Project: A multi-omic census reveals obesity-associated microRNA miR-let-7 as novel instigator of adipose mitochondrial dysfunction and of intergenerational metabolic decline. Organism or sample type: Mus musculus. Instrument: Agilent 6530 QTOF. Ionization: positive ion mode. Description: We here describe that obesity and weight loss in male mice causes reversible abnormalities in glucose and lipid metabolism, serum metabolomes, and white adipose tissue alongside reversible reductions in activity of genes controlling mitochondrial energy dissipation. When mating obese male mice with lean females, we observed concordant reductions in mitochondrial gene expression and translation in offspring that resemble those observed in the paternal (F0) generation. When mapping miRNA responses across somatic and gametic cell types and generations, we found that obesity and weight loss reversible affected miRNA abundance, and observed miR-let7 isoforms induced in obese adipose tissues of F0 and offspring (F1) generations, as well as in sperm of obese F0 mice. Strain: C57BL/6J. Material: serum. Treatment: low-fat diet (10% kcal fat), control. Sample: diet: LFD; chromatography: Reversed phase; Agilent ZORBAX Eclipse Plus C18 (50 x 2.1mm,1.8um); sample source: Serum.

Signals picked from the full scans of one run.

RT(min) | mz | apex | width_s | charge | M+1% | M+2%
4.08 | 136.059 | 7.5e2 | 4 | - | - | -
4.09 | 344.212 | 3.6e3 | 2 | 2 | 40 | -
4.09 | 687.413 | 2.8e3 | 2 | 1 | 35 | -
4.09 | 421.171 | 2.3e3 | 2 | - | - | -
4.09 | 359.125 | 9.0e2 | 2 | - | - | -
4.09 | 607.269 | 8.8e2 | 1 | - | - | -
4.09 | 86.096 | 7.6e2 | 3 | - | - | -
4.09 | 429.148 | 7.3e2 | 2 | - | - | -
4.09 | 860.375 | 6.8e2 | 2 | - | - | -
4.09 | 183.099 | 1.4e3 | 2 | - | - | -
4.09 | 991.365 | 1.4e3 | 2 | 1 | 62 | -
4.09 | 362.179 | 9.5e2 | 3 | - | - | -
4.09 | 919.283 | 9.3e2 | 2 | 1 | 62 | -
4.10 | 916.280 | 3.6e3 | 2 | 2 | 102 | -
4.10 | 143.106 | 3.1e3 | 3 | - | - | -
4.10 | 908.298 | 2.8e3 | 2 | 2 | 88 | -
4.10 | 601.205 | 2.0e3 | 2 | 3 | 83 | -
4.10 | 605.868 | 1.9e3 | 3 | - | - | -
4.10 | 902.800 | 1.0e3 | 3 | - | - | -
4.10 | 359.133 | 8.3e2 | 4 | - | - | -
4.10 | 365.175 | 8.2e2 | 2 | - | - | -
4.10 | 166.087 | 7.5e2 | 3 | - | - | -
4.10 | 279.145 | 7.3e2 | 2 | - | - | -
4.10 | 610.857 | 6.5e2 | 2 | - | - | -
4.10 | 566.573 | 4.1e3 | 1 | - | - | -
4.10 | 611.191 | 3.8e3 | 2 | 3 | 86 | -
4.10 | 478.277 | 1.9e3 | 2 | 1 | 32 | -
4.10 | 911.306 | 1.6e3 | 2 | 2 | 73 | -
4.10 | 927.279 | 9.6e2 | 3 | 2 | 116 | -
4.10 | 125.094 | 9.2e2 | 2 | - | - | -
4.10 | 320.139 | 9.0e2 | 2 | - | - | -
4.10 | 918.268 | 7.6e2 | 1 | - | - | -
4.11 | 853.808 | 1.5e3 | 2 | 2 | 64 | -
4.11 | 567.234 | 1.1e3 | 2 | - | - | -
4.11 | 539.184 | 3.7e3 | 2 | 1 | 27 | -
4.11 | 318.840 | 1.4e3 | 3 | - | - | -
4.11 | 177.111 | 1.1e3 | 4 | - | - | -
4.11 | 555.156 | 7.2e2 | 2 | - | - | -
4.12 | 952.486 | 2.2e3 | 2 | 1 | 60 | -
4.12 | 133.087 | 1.9e3 | 3 | - | - | -
4.12 | 89.060 | 1.7e3 | 2 | - | - | -
4.12 | 136.069 | 1.1e3 | 3 | - | - | -
4.12 | 177.115 | 1.1e3 | 3 | - | - | -
4.12 | 195.124 | 9.1e2 | 11 | - | - | -
4.12 | 111.043 | 8.6e2 | 2 | - | - | -
4.12 | 166.083 | 7.0e2 | 4 | - | - | -
4.12 | 263.074 | 6.7e2 | 4 | - | - | -
4.12 | 222.099 | 2.2e3 | 2 | - | - | -
4.13 | 244.082 | 1.8e3 | 2 | - | - | -
4.13 | 244.153 | 1.7e3 | 2 | - | - | -
4.13 | 666.311 | 1.6e3 | 2 | - | - | -
4.14 | 273.095 | 2.4e3 | 2 | - | - | -
4.14 | 158.099 | 2.2e3 | 3 | - | - | -
4.14 | 178.086 | 1.8e3 | 2 | - | - | -
4.14 | 420.236 | 1.5e3 | 3 | - | - | -
4.14 | 129.057 | 9.4e2 | 4 | - | - | -
4.14 | 159.967 | 6.7e2 | 2 | - | - | -
4.14 | 218.081 | 2.8e3 | 2 | 1 | 20 | -
4.14 | 303.107 | 2.0e3 | 2 | - | - | -
4.14 | 195.994 | 1.2e3 | 9 | - | - | -
4.14 | 333.116 | 1.1e3 | 3 | - | - | -
4.14 | 226.106 | 1.0e3 | 3 | - | - | -
4.14 | 183.094 | 7.4e2 | 3 | - | - | -
4.14 | 115.082 | 6.8e2 | 5 | - | - | -
4.15 | 514.288 | 1.1e3 | 2 | - | - | -
4.15 | 206.145 | 1.0e3 | 2 | - | - | -
4.15 | 147.069 | 7.0e2 | 2 | - | - | -
4.15 | 190.052 | 2.6e3 | 2 | - | - | -
4.15 | 509.200 | 2.0e3 | 2 | - | - | -
4.15 | 186.113 | 1.6e3 | 2 | - | - | -
4.15 | 172.096 | 1.1e3 | 2 | - | - | -
4.16 | 509.204 | 2.2e3 | 3 | - | - | -
4.16 | 357.092 | 1.5e3 | 2 | - | - | -
4.16 | 167.012 | 1.5e3 | 4 | - | - | -
4.16 | 103.039 | 1.2e3 | 4 | - | - | -
4.16 | 342.210 | 9.1e2 | 2 | - | - | -
4.16 | 267.145 | 3.3e3 | 2 | - | - | -
4.16 | 223.989 | 1.1e3 | 9 | - | - | -
4.16 | 263.079 | 8.8e2 | 2 | - | - | -
4.16 | 932.154 | 6.8e2 | 2 | - | - | -
4.17 | 262.144 | 2.4e3 | 3 | - | - | -
4.17 | 390.187 | 1.8e3 | 2 | 1 | 26 | -
4.17 | 559.695 | 1.6e3 | 3 | - | - | -
4.17 | 178.122 | 1.4e3 | 11 | - | - | -
4.17 | 240.143 | 9.8e2 | 2 | - | - | -
4.17 | 84.960 | 7.9e2 | 7 | - | - | -
4.17 | 139.964 | 7.8e2 | 6 | - | - | -
4.17 | 159.091 | 7.4e2 | 2 | - | - | -
4.17 | 210.115 | 2.5e3 | 1 | - | - | -
4.17 | 114.089 | 1.8e3 | 7 | - | - | -
4.17 | 466.079 | 1.5e3 | 3 | 3 | 117 | -
4.17 | 465.193 | 1.5e3 | 2 | - | - | -
4.17 | 460.237 | 1.4e3 | 2 | - | - | -
4.17 | 698.613 | 1.4e3 | 2 | 2 | 121 | -
4.17 | 159.009 | 9.1e2 | 3 | - | - | -
4.17 | 127.041 | 8.3e2 | 4 | - | - | -
4.17 | 215.090 | 7.8e2 | 1 | - | - | -
4.17 | 159.972 | 7.7e2 | 4 | - | - | -
4.17 | 931.151 | 7.5e2 | 2 | 3 | 166 | -
4.18 | 559.290 | 3.0e3 | 3 | - | - | -
